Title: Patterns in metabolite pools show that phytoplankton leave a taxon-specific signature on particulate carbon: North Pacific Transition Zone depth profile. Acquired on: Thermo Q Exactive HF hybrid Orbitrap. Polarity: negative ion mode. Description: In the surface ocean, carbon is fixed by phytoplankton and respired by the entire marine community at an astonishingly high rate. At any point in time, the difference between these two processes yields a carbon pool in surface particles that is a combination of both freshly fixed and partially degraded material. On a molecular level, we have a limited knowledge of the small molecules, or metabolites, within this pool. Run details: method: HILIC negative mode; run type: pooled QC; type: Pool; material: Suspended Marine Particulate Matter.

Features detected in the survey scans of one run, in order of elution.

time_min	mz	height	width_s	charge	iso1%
9.53	188.879	7.4e4	33	-	-
9.53	61.009	7.0e4	23	-	-
9.53	138.920	6.2e4	6	-	-
9.53	224.812	5.8e4	12	-	-
9.53	304.017	5.8e4	23	-	-
9.55	107.043	8.7e4	27	-	-
9.56	60.983	4.3e5	15	-	-
9.56	217.030	1.3e5	13	-	-
9.56	210.932	8.9e4	45	-	-
9.56	213.073	4.9e4	5	-	-
9.58	60.979	6.4e4	8	-	-
9.58	143.034	6.2e4	18	-	-
9.58	256.060	5.8e4	9	-	-
9.59	65.997	1.0e5	8	-	-
9.59	138.019	7.6e4	15	-	-
9.59	81.045	6.0e4	10	-	-
9.61	94.924	3.8e5	28	-	-
9.62	138.859	2.0e5	62	-	-
9.62	341.978	9.4e4	30	-	-
9.62	304.004	4.8e4	22	-	-
9.64	168.916	6.6e4	41	-	-
9.67	306.001	7.1e4	18	-	-
9.67	186.882	5.6e4	21	-	-
9.69	348.870	1.6e5	34	-	-
9.69	232.925	6.7e4	14	-	-
9.69	256.086	5.2e4	5	-	-
9.70	125.035	6.8e4	21	-	-
9.70	61.009	6.1e4	23	-	-
9.70	150.067	5.5e4	21	-	-
9.70	140.071	4.6e4	6	-	-
9.72	192.806	2.1e5	87	-	-
9.72	96.921	1.1e5	9	-	-
9.72	202.040	6.7e4	21	-	-
9.72	154.017	4.3e4	21	-	-
9.75	108.901	3.9e4	6	-	-
9.76	166.063	9.7e4	6	-	-
9.76	162.842	4.3e4	14	-	-
9.76	162.893	3.5e4	10	-	-
9.78	151.039	4.0e4	9	-	-
9.81	61.036	7.6e4	15	-	-
9.81	114.019	3.4e4	41	-	-
9.82	60.967	3.8e5	9	-	-
9.82	249.058	9.3e4	34	-	-
9.82	65.997	7.6e4	34	-	-
9.84	94.924	4.9e5	14	-	-
9.85	61.017	2.9e5	7	-	-
9.85	82.029	6.7e4	10	-	-
9.85	187.062	5.0e4	10	-	-
9.85	96.951	3.6e4	6	-	-
9.87	61.001	2.5e5	12	-	-
9.87	107.024	9.3e4	13	-	-
9.87	131.035	8.2e4	9	-	-
9.87	65.013	7.5e4	9	-	-
9.87	163.062	5.9e4	10	-	-
9.87	97.019	3.8e4	7	-	-
9.87	108.019	3.2e4	6	-	-
9.88	81.045	4.1e4	10	-	-
9.90	194.804	4.8e5	88	-	-
9.90	132.056	2.3e5	12	-	-
9.90	107.043	1.1e5	15	-	-
9.90	96.921	9.6e4	10	-	-
9.90	125.035	5.0e4	34	-	-
9.90	143.034	4.2e4	21	-	-
9.90	108.901	3.7e4	7	-	-
9.90	173.082	2.6e4	10	-	-
9.91	180.044	1.4e5	9	-	-
9.91	115.920	3.1e4	6	-	-
9.93	149.045	1.1e5	12	-	-
9.93	61.027	5.9e4	29	-	-
9.93	259.937	3.9e4	4	-	-
9.94	68.013	1.1e5	10	-	-
9.94	110.035	9.2e4	18	-	-
9.94	210.942	6.5e4	10	-	-
9.94	172.028	5.8e4	9	-	-
9.94	198.061	3.7e4	11	-	-
9.94	99.019	3.0e4	18	-	-
9.97	159.905	4.3e4	15	-	-
9.97	119.034	3.1e4	31	-	-
9.99	61.017	1.0e5	15	-	-
9.99	150.067	4.4e4	19	-	-
9.99	214.859	3.8e4	8	-	-
10.00	60.975	3.9e4	10	-	-
10.00	218.052	2.3e4	14	-	-
10.02	100.970	1.1e5	69	-	-
10.02	82.971	1.1e5	50	-	-
10.02	61.004	6.4e4	15	-	-
10.03	107.035	3.8e5	4	-	-
10.03	145.051	2.2e5	9	-	-
10.03	170.996	1.9e5	28	-	-
10.03	131.036	1.5e5	5	-	-
10.03	133.051	1.3e5	5	-	-
10.03	121.051	9.9e4	9	-	-
10.03	118.040	8.9e4	15	-	-
10.03	159.067	6.7e4	36	-	-
10.03	175.062	6.0e4	11	-	-
10.05	94.924	4.9e5	35	-	-
10.05	89.969	3.1e5	14	-	-
10.05	154.994	1.3e5	13	-	-
10.06	214.937	1.1e5	9	-	-
10.06	156.990	5.4e4	24	-	-
